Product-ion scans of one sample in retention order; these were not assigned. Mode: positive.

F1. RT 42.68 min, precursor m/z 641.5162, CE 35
623.498 100
549.433 42
567.586 13
337.337 11
287.288 11
531.529 10
557.596 8
605.533 7
543.532 6
339.332 5
361.306 4
503.446 4
515.462 4
529.382 4
269.323 3
477.463 3
585.522 3
267.248 3
359.307 3
463.416 3
489.384 3
473.414 3
475.360 3
571.514 3
365.441 3
461.463 3
451.538 3
613.478 3
435.365 3
351.283 2
437.415 2
511.491 2
497.406 2
459.415 2
383.387 2
335.326 2

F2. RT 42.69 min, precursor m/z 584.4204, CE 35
492.392 100
566.431 38
491.418 32
426.475 14
221.188 13
565.554 12
378.314 8
222.164 7
377.312 7
478.335 7
425.365 7
386.445 6
548.479 6
385.336 5
510.336 4
444.406 4
375.302 3
376.365 3
390.266 3
275.305 3
477.391 3
490.762 3
428.262 3
289.313 3
207.207 3
175.173 3
358.334 3
365.350 3
431.406 3
509.365 3
265.244 3
195.136 3
248.261 3
287.231 2
391.195 2
430.524 2

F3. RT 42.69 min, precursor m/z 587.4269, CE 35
495.371 100
569.424 69
567.253 10
223.190 9
429.495 9
513.434 9
477.479 8
489.368 7
475.411 6
403.238 5
503.430 5
337.326 5
379.343 4
481.480 4
445.333 3
531.442 3
335.317 3
551.424 3
375.375 3
357.326 3
203.229 3
459.529 3
351.264 3
417.150 3
393.363 3
433.443 3
405.460 3
461.326 3
361.404 3
411.367 3
287.297 3
311.275 2
261.225 2
493.376 2
343.395 2
235.240 2

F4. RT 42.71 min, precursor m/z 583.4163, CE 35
491.348 100
492.466 22
565.311 17
221.222 14
425.280 11
566.386 7
399.329 4
477.376 4
547.314 4
377.346 4
364.374 4
385.289 3
375.241 3
235.249 3
247.222 3
233.074 2
209.220 2
378.367 2
527.538 2
426.449 2
261.233 2

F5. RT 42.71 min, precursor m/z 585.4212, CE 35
493.258 100
567.499 11
427.394 10
221.178 7
565.451 7
566.507 6
223.229 6
479.443 5
377.265 4
401.359 3
379.293 3
491.698 3
387.378 3
235.125 2
209.244 2
375.375 2

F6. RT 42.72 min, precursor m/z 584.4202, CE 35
492.470 100
491.373 46
566.371 37
565.430 21
221.250 17
426.359 11
425.229 9
377.276 8
478.344 7
222.143 6
378.379 5
477.350 5
207.154 5
510.445 4
548.430 4
360.276 4
376.316 4
509.238 4
195.187 4
430.457 4
390.333 3
431.463 3
385.289 3
386.283 3
444.327 3
223.262 3
365.219 3
235.165 3
203.129 3
375.402 3
259.245 3
331.293 3
359.286 3
247.246 3
391.311 3
210.265 3

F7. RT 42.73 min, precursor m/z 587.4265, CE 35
495.427 100
569.409 85
494.491 20
567.438 12
429.426 9
477.431 9
513.587 9
223.199 8
503.371 7
489.477 7
481.338 7
379.384 5
493.397 5
475.437 4
335.380 4
403.342 4
221.165 4
389.341 4
463.313 4
531.520 4
377.347 4
419.420 4
517.359 4
347.310 3
485.406 3
551.529 3
397.304 3
361.399 3
339.386 3
529.551 3
383.397 3
393.469 3
213.198 3
261.196 3
385.454 3
405.345 3

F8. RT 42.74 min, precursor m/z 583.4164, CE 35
491.342 100
492.505 19
565.436 16
221.182 16
425.387 12
566.400 8
477.314 6
564.807 5
399.297 5
385.319 4
364.342 4
209.214 4
377.331 3
375.364 3
247.080 3
235.132 3
426.294 2
207.194 2
359.318 2
285.335 2
430.426 2
527.448 2
391.443 2

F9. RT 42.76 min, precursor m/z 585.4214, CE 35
493.464 100
492.585 19
567.569 16
221.171 9
427.436 9
223.250 9
566.584 8
565.399 7
479.348 6
401.413 5
377.382 4
491.592 4
379.355 4
387.420 3
209.091 3
261.016 3
529.352 3
375.274 3
247.272 3
440.460 2
547.536 2
285.195 2
249.283 2
275.188 2
237.140 2

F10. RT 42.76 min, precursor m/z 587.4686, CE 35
495.522 100
569.397 98
494.566 20
567.393 11
429.508 11
489.382 11
477.415 10
513.429 9
223.281 8
503.410 8
475.423 7
551.428 6
389.410 6
393.381 6
403.381 5
461.566 5
337.303 5
481.434 4
531.579 4
379.272 4
517.480 4
377.369 4
397.344 4
463.350 4
335.379 4
311.366 4
301.327 4
221.249 4
407.413 4
391.435 3
447.478 3
209.152 3
371.429 3
259.311 3
233.208 3
471.320 3

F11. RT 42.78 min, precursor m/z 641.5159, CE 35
623.482 100
549.432 41
567.443 12
531.510 11
337.320 11
287.235 10
557.483 7
285.303 6
339.350 5
543.330 5
529.375 5
503.414 5
605.588 5
613.552 4
489.312 4
269.331 4
361.405 4
461.321 3
511.411 3
475.369 3
267.319 3
463.467 3
359.374 3
585.503 3
525.459 3
515.564 3
465.456 3
491.402 3
477.374 3
419.306 3
423.402 2
451.445 2
459.418 2
447.426 2
571.478 2
471.369 2

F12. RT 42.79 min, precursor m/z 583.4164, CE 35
491.391 100
565.412 25
221.117 13
425.368 9
477.257 6
377.284 5
385.324 3
209.089 3
247.264 3
375.298 3
547.389 3
399.419 3
443.253 2
509.408 2
357.355 2
364.393 2
287.252 2
403.274 2
285.276 2
203.119 2

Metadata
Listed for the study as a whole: Physcomitrium patens, blank sample
Instrument: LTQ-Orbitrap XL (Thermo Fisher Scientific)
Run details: organism: Physcomitrium patens; strain: Gransden; treatment: 18O treatment
Study: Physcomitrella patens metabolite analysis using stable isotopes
